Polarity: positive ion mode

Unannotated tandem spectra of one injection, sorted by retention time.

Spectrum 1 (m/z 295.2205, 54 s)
277.216=100
249.221=33
231.209=28
241.195=18
278.222=17
259.206=11
207.138=9
250.228=8
277.238=7
221.155=6
217.196=4
195.130=4
233.188=4
199.149=3
196.140=3
202.800=3
222.155=3
207.126=3
213.162=3
203.142=3
203.108=3
209.147=3
277.270=3
232.215=3
200.151=2
237.221=2
225.149=2
260.212=2
277.255=2
210.151=2
204.887=2
250.266=2
252.954=2
197.118=2
221.179=2
231.258=2

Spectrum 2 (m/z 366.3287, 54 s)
307.262=100
308.263=24
249.146=8
218.863=8
262.210=7
364.286=7
207.963=7
307.210=6
309.273=6
350.818=6
195.120=5
315.021=5
308.173=5
219.119=5
233.084=5
297.180=5
364.251=5
195.139=5
222.132=5
232.141=5
261.181=4
301.213=4
307.295=4
308.152=4
233.152=4
250.147=4
211.193=4
249.874=4
339.012=4
203.880=4
254.095=4
330.907=4
298.906=4
218.177=4
219.881=4
252.090=4

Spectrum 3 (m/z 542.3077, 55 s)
483.249=100
484.250=22
337.272=18
483.276=9
483.309=5
485.260=4
338.275=3
327.201=3
437.209=2

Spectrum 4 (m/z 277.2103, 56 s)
201.046=100
277.213=62
236.044=51
202.996=47
259.197=34
196.000=30
203.012=28
261.215=27
219.061=26
217.190=23
233.096=21
197.193=20
236.125=19
263.193=18
203.190=17
206.083=16
220.065=16
203.979=15
235.171=15
198.069=15
219.049=15
245.082=15
219.033=14
235.947=14
199.098=14
200.000=14
216.938=12
235.066=12
248.127=12
209.156=12
232.078=11
245.050=11
249.228=11
201.066=11
230.089=11
201.079=10

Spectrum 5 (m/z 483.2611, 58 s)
481.280=100
283.176=75
465.304=16
195.124=13
295.104=11
377.238=11
411.304=11
278.904=10
313.282=10
239.149=9
481.345=9
463.282=8
415.870=8
393.800=8
340.267=7
250.964=7
429.094=7
341.296=7
263.949=7
282.128=6
301.176=6
354.233=6
367.883=6
374.859=6
417.338=6
208.883=6
301.056=6
302.013=6
303.201=6
425.809=6
428.872=6
203.101=6
365.815=6
465.373=6
424.966=6
453.916=6

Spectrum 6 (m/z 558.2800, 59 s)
499.223=100
371.238=21
226.952=17
288.920=15
556.330=14
500.228=14
432.836=10
518.332=10
542.324=10
556.348=10
421.816=9
468.311=9
286.923=9
442.921=9
461.202=9
517.208=9
229.152=8
556.444=8
263.917=8
301.064=8
498.268=8
290.977=7
431.285=7
268.061=7
254.266=7
371.218=7
282.861=6
539.323=6
235.106=6
535.798=6
306.931=6
329.016=6
335.317=6
414.931=6
445.199=6
264.063=6

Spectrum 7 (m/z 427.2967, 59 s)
407.294=100
425.309=91
331.922=76
409.313=65
301.179=51
427.291=47
408.294=43
303.191=36
283.169=35
263.932=34
328.317=34
411.326=34
199.113=32
226.948=32
391.299=31
410.317=31
209.153=30
265.158=29
233.153=27
277.220=25
209.138=25
381.313=25
383.291=25
211.167=24
227.142=23
315.224=23
359.250=22
411.290=22
220.928=22
288.918=21
368.288=21
231.139=21
288.940=20
323.199=20
379.258=20
302.187=19

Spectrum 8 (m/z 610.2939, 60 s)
542.318=100
377.319=58
483.250=58
543.326=34
395.334=30
542.375=23
396.335=16
226.955=15
610.292=14
608.443=11
200.975=11
484.258=11
375.307=10
461.201=10
206.071=10
337.269=10
607.296=9
565.201=8
545.317=8
378.323=8
463.222=8
279.089=8
486.227=8
200.951=7
315.855=7
333.138=7
389.193=7
485.266=7
279.158=7
404.917=7
428.904=7
483.310=7
199.074=7
570.885=7
294.088=6
341.201=6

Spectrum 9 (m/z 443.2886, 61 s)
425.305=100
441.299=34
426.309=28
407.294=26
301.185=21
427.318=20
409.303=20
283.168=18
302.191=16
319.187=15
377.261=13
397.318=12
425.346=11
203.151=11
425.274=11
379.313=11
397.311=11
255.182=11
269.159=10
425.366=10
361.246=9
223.157=9
308.915=9
310.926=9
284.204=9
405.266=9
195.118=8
287.195=8
304.965=8
331.932=8
377.283=8
441.266=8
203.110=8
326.234=8
322.245=8
407.325=8

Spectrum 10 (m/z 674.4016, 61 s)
201.094=100
246.091=92
202.101=85
594.417=53
638.398=46
612.422=38
638.411=38
576.402=32
630.430=31
639.402=29
595.416=16
247.090=15
226.951=14
203.102=14
594.443=13
202.136=11
639.429=11
595.399=10
656.408=9
596.410=9
672.513=9
336.134=9
578.410=9
672.406=9
611.383=8
631.436=8
620.395=8
579.398=8
319.221=8
256.171=7
640.404=7
200.088=7
201.115=7
205.075=7
470.324=7
537.103=7

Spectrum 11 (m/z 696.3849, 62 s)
206.075=100
205.067=96
451.322=56
597.488=53
433.310=50
598.493=36
575.336=32
226.948=29
433.293=22
377.270=22
584.836=22
579.303=21
579.334=21
268.077=21
601.360=20
597.788=19
268.068=19
504.838=19
621.268=19
346.274=18
634.413=16
469.345=16
609.333=15
359.133=15
634.387=15
511.310=14
617.380=14
693.354=14
636.422=14
566.799=14
362.915=13
461.202=13
483.033=13
557.342=13
583.945=13
635.466=13

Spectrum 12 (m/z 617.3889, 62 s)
205.069=100
226.956=22
615.382=21
414.924=20
478.830=15
512.781=15
456.974=14
548.904=14
318.874=13
467.311=13
552.395=12
268.908=11
437.208=11
265.164=11
270.842=11
317.948=11
582.337=11
335.814=10
233.059=9
568.842=9
296.966=9
416.997=9
419.163=9
453.351=9
489.830=9
200.061=8
203.046=8
334.962=8
336.949=8
374.696=8
380.178=8
487.279=8
386.859=8
431.297=8
433.914=8
601.308=8

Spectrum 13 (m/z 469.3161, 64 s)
467.315=100
467.366=13
283.172=7
283.184=6
466.303=5
466.309=5
449.305=4
467.277=3
467.259=3
195.117=3
451.306=3
467.520=3
453.297=2
451.358=2
391.398=2
220.919=2
265.159=2
270.314=2
327.296=2
213.097=2
467.237=2
219.083=2
462.725=2
275.028=2
412.116=2
414.313=2
450.268=2
331.918=2
417.222=2
196.118=2
323.932=2
246.940=2
296.157=2
326.942=2
395.908=2

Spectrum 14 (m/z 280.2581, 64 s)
201.047=100
263.237=74
219.058=71
217.047=26
245.225=26
220.059=21
205.016=20
202.049=16
198.986=14
213.008=12
245.211=12
205.945=12
211.117=12
221.081=12
219.078=11
246.236=11
250.179=11
198.147=11
209.153=11
217.168=11
199.027=11
223.024=11
266.187=11
203.007=10
204.016=10
223.098=10
200.958=10
221.140=10
224.196=10
263.260=9
202.092=9
216.093=9
250.106=9
280.262=9
208.002=8
212.195=8

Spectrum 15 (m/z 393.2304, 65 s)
375.306=100
195.121=91
323.195=40
391.293=32
377.317=26
198.957=22
267.178=21
249.166=17
195.145=15
208.126=15
376.311=13
221.115=12
338.209=11
378.334=11
223.150=10
227.143=10
391.363=10
391.269=10
377.353=9
324.193=9
272.981=8
213.095=8
250.167=8
323.257=8
325.181=7
293.901=7
209.164=7
237.199=7
229.103=7
240.179=7
204.134=6
235.183=6
339.161=6
241.120=6
295.891=6
306.945=6

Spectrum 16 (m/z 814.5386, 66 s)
226.950=100
796.547=78
812.536=57
812.558=42
483.311=36
353.272=30
377.265=28
467.322=28
794.552=23
812.489=23
323.201=21
795.550=21
796.601=19
232.910=18
811.514=17
796.575=17
311.934=16
725.453=16
402.896=15
771.509=15
778.547=15
794.519=15
629.388=15
699.125=14
407.283=14
559.777=14
811.560=14
220.931=13
306.196=13
354.265=13
566.869=13

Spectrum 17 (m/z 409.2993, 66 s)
407.294=100
389.287=98
195.124=63
267.177=56
267.174=50
390.287=38
353.264=34
249.159=31
247.148=30
393.315=29
265.153=27
391.302=26
407.333=25
223.147=23
221.130=22
381.315=21
235.143=20
363.299=20
382.317=20
361.249=19
213.130=19
375.319=18
325.212=18
199.117=17
273.180=16
407.261=16
393.299=15
195.138=15
309.222=15
382.304=15
229.191=14
278.772=14
391.325=14
281.156=14
374.292=14
213.157=14

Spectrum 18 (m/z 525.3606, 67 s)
467.314=100
468.316=24
327.206=14
469.329=14
506.368=13
523.343=7
449.303=6
466.299=5
258.123=5
341.307=5
465.314=4
522.597=4
465.296=4
407.837=4
467.390=4
507.356=4
461.191=3
470.338=3
298.342=3
485.325=3
510.386=3
331.921=3
461.176=2
467.440=2
275.893=2
226.948=2
523.610=2
467.460=2
348.808=2
523.290=2
403.304=2
240.101=2
251.119=2
272.938=2
391.059=2
446.931=2

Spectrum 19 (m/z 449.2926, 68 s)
447.294=100
325.210=75
413.326=43
239.151=37
242.919=35
433.317=34
208.953=33
242.934=32
387.180=31
325.259=28
414.336=28
286.922=26
447.252=26
447.312=26
360.841=24
411.290=24
238.933=23
400.815=23
234.955=23
232.221=21
326.967=21
423.931=21
428.263=21
233.232=21
267.272=21
288.918=21
366.223=21
429.338=21
265.174=20
288.848=20
417.110=20
207.148=19
269.145=19
356.908=19
397.310=19
304.100=19

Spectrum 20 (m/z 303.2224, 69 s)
241.962=100
237.176=94
241.093=91
207.108=85
220.869=82
204.202=74
202.094=71
266.254=68
200.145=65
217.098=65
225.103=65
218.940=56
301.216=56
247.089=53
286.195=53
205.023=35
203.118=32
236.177=32
237.067=32

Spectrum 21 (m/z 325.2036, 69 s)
323.259=100
305.248=16
203.121=13
267.893=12
221.177=11
287.245=10
305.267=10
263.159=10
322.311=10
277.264=9
195.109=8
197.869=8
275.084=8
251.949=8
289.256=8

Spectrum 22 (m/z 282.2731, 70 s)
280.096=100
265.255=77
202.052=65
247.234=54
245.221=41
245.231=41
212.202=39
251.177=35
240.267=28
280.080=28
263.238=26
250.084=24
280.223=24
198.183=23
207.064=23
213.028=23
251.088=22
280.124=21
205.190=20
220.067=20
201.118=20
262.127=20
263.169=20
212.766=18
212.095=17
216.908=17
249.189=15
212.135=13
269.270=13
254.012=12
262.243=12

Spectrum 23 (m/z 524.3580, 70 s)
467.317=100
469.329=48
225.102=43
327.200=32
468.310=23
522.603=18
522.348=18
522.339=17
507.365=12
506.376=11
506.352=11
207.090=10
507.382=10
467.356=9
225.126=8
522.403=8
469.356=7
481.871=6
226.105=6
426.323=6
521.338=6
522.385=6
455.166=5
463.212=5
464.281=5
226.088=5
341.222=5
407.793=5
463.285=5
227.121=4
436.245=4
465.304=4
510.410=4

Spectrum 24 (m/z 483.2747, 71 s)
283.174=100
321.228=39
283.195=21
339.236=21
203.071=16
481.316=14
468.320=14
284.185=13
466.338=11
284.169=11
336.814=10
227.078=10
322.229=10
377.279=10
467.324=10
320.810=10
427.295=10
428.282=10
407.845=9
205.078=9
256.175=9
341.304=9
433.280=9
261.099=8
381.821=8
465.383=8
299.155=8
303.209=8
439.352=8
446.339=8
213.081=8
307.865=8
391.780=8
437.813=7
205.113=7
267.142=7

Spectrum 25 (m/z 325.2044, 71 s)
323.258=100
323.292=10
323.221=8
305.252=8
323.329=7
306.248=6
249.192=5
200.104=4
230.137=3
268.141=3
323.161=3
249.250=3
288.242=3
277.261=3
221.190=3
300.345=3
305.174=3
235.167=3
306.193=2
210.197=2
259.168=2
264.183=2
290.239=2
293.196=2
305.278=2
280.264=2
221.111=2
299.862=2

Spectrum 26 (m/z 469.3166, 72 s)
467.316=100
283.174=35
453.330=25
467.406=15
467.282=12
451.317=11
454.339=10
321.226=8
467.134=8
284.173=7
325.205=7
325.217=7
339.252=5
453.372=5
384.250=4
456.955=4
285.212=4
337.061=4
438.191=4
279.990=4
283.232=4
404.172=4
351.268=4
463.750=4
217.023=4
256.268=4
346.177=4
425.685=4
207.022=4
316.876=4
334.170=4
354.155=4
367.944=4
392.301=4
411.250=4
412.937=4

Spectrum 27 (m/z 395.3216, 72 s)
325.212=100
377.314=24
377.323=22
195.121=22
251.182=16
271.205=16
375.308=15
325.239=15
269.190=15
326.211=15
326.220=15
253.192=13
197.133=9
335.167=9
311.240=8
209.134=8
307.244=8
211.148=8
375.295=7
213.165=7
199.148=6
293.226=6
196.120=6
378.329=6
253.207=5
326.242=5
225.162=5
393.311=5
376.308=5
361.238=5
249.164=4
312.242=4
223.145=4
235.144=4
336.170=4
393.324=3

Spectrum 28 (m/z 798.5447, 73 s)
780.555=100
781.557=47
782.561=12
780.619=6
783.563=3
325.212=2
518.324=2
781.677=2
780.693=2
520.339=2
780.673=2
780.716=1
780.468=1

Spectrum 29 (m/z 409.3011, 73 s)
393.319=100
195.124=52
251.181=46
375.305=32
409.296=30
269.190=28
221.132=26
323.231=25
365.316=23
363.308=22
255.206=21
249.167=20
305.225=19
375.289=19
197.128=19
392.301=19
325.216=19
377.317=18
199.145=18
237.163=18
250.185=17
285.192=17
269.223=16
391.288=15
313.255=15
281.240=15
394.317=14
241.155=14
287.190=13
210.105=13
203.179=12
269.207=12
211.147=12
241.166=12
196.136=12
381.318=12

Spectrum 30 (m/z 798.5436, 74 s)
780.556=100
781.561=53
782.564=14
781.618=4
780.656=3
783.567=2
796.549=2
783.559=2
781.680=2
518.317=2
780.714=2
781.651=1
325.207=1
780.780=1
500.305=1
301.214=1
781.497=1
518.339=1
520.337=1
780.787=1
780.469=1

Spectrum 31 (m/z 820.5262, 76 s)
637.478=100
820.538=83
638.481=47
762.469=25
761.486=15
301.217=14
818.542=14
635.463=13
639.479=12
465.233=10
638.509=9
638.530=8
226.949=8
433.322=6
637.546=6
637.527=5
637.592=5
277.214=5
437.186=4
491.322=4
543.131=4
636.457=4
806.456=4
561.283=4
598.491=4
597.501=4
759.473=4
818.604=4
481.228=4
263.238=3
377.909=3
302.217=3
635.509=3
718.746=3
635.597=3
726.192=3

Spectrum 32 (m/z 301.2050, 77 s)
284.293=100
285.296=31
206.024=17
259.999=15
210.908=15
283.080=15
239.151=13
201.166=13
203.142=13
285.279=13
204.918=12
284.318=12
242.870=11
283.176=11
285.191=11
196.925=11
273.872=11
215.929=9
234.243=9
251.083=9
237.110=8
250.935=7
286.210=7
293.222=7
295.246=7
266.032=6
286.257=6

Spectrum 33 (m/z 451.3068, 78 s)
239.145=100
449.290=55
449.335=42
288.917=30
286.920=26
320.917=25
449.311=24
382.904=23
449.443=22
396.179=22
312.158=21
300.889=21
376.940=21
380.819=20
287.227=19
278.928=18
283.206=18
315.184=18
368.335=18
245.110=17
280.844=17
370.200=17
391.307=17
206.149=17
407.342=17
334.822=16
336.946=16
405.169=16
432.891=16
208.952=15
377.296=15
396.332=15
418.227=15
421.347=15
431.301=15
201.018=15

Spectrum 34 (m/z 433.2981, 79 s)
431.286=100
431.298=71
397.310=66
211.025=63
226.953=62
305.141=37
305.135=32
415.298=32
366.927=30
398.307=30
413.345=29
211.151=29
415.264=28
388.977=26
295.951=26
227.953=24
195.128=24
288.915=24
293.228=24
379.300=24
327.236=22
431.410=22
398.326=22
403.160=21
199.122=21
208.121=20
220.936=19
372.025=19
376.295=19
294.978=18
329.227=18
317.959=17
367.718=17
379.282=17
229.149=17
280.829=17

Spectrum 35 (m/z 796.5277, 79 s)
780.553=100
781.549=32
226.955=30
613.489=26
794.574=25
781.581=19
301.202=13
782.577=12
780.609=10
242.927=10
198.959=8
476.345=7
277.210=7
421.885=7
530.854=7
620.853=6
270.975=6
327.222=6
444.822=6
613.518=6
614.478=6
433.308=6
614.509=6
659.123=5
687.886=5
766.225=5
344.283=5
556.932=5
780.672=5
267.971=5
787.900=5
346.946=5
451.311=5
392.868=5

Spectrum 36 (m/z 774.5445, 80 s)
756.558=100
757.554=55
226.952=20
758.558=15
772.544=8
757.594=7
591.491=6
757.610=6
288.922=6
635.465=6
371.095=6
386.988=5
772.525=5
325.209=5
437.223=5
294.936=5
346.962=5
362.923=5
572.847=5
766.736=4
756.646=4
398.899=4
341.010=4
443.901=4
756.613=4
550.827=4
643.973=4
657.851=4
756.409=4
355.066=3
358.209=3
679.285=3
223.109=3
369.967=3
705.043=3
402.048=3

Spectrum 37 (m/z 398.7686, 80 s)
277.220=100
278.214=33
340.229=30
271.239=28
339.233=27
215.177=26
343.922=26
313.260=26
262.917=25
357.924=24
268.214=20
305.674=20
338.347=19
259.203=19
256.975=18
195.124=18
213.186=18
311.236=18
298.242=17
336.159=17
370.751=17
202.874=16
213.012=16
265.136=16
307.239=16
362.235=16
314.250=16
334.948=16
200.110=15
210.133=15
235.157=15
269.007=15
281.221=15
202.166=15
252.192=15
259.109=15

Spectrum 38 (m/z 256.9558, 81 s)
239.176=100
213.124=78
198.091=76
205.203=70
210.053=63
198.114=61
224.940=61
195.218=59
196.008=59
214.012=54
199.109=52
241.222=50
195.139=48
209.025=46
239.137=46
240.089=41
215.978=39
201.173=28
244.076=24

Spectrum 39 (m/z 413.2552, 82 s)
411.328=100
197.136=42
301.137=34
397.350=33
411.360=31
396.423=27
397.307=26
411.254=24
411.355=23
323.227=21
411.288=21
287.198=21
278.897=20
395.337=20
269.192=19
288.208=19
369.308=18
276.887=16
383.990=14
301.252=14
313.206=14
330.987=14
300.910=14
393.311=13
303.091=13
340.259=13
371.907=13
211.146=12
213.175=12
231.132=12
267.936=12
302.139=12
342.890=12
215.138=12
259.166=12
304.952=12

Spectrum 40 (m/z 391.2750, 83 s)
195.123=100
325.221=63
389.323=42
236.138=32
198.954=31
275.890=31
322.858=30
279.164=29
227.156=22
333.233=22
351.197=22
302.213=19
266.892=19
252.173=18
267.177=18
373.306=18
322.878=18
339.883=18
347.266=18
357.070=18
383.325=18
389.281=18
322.913=17
232.909=17
255.911=17
320.223=17
343.187=17
366.067=17
216.951=16
223.168=16
234.231=16
324.864=16
365.198=16
254.986=15
257.029=15
268.176=15
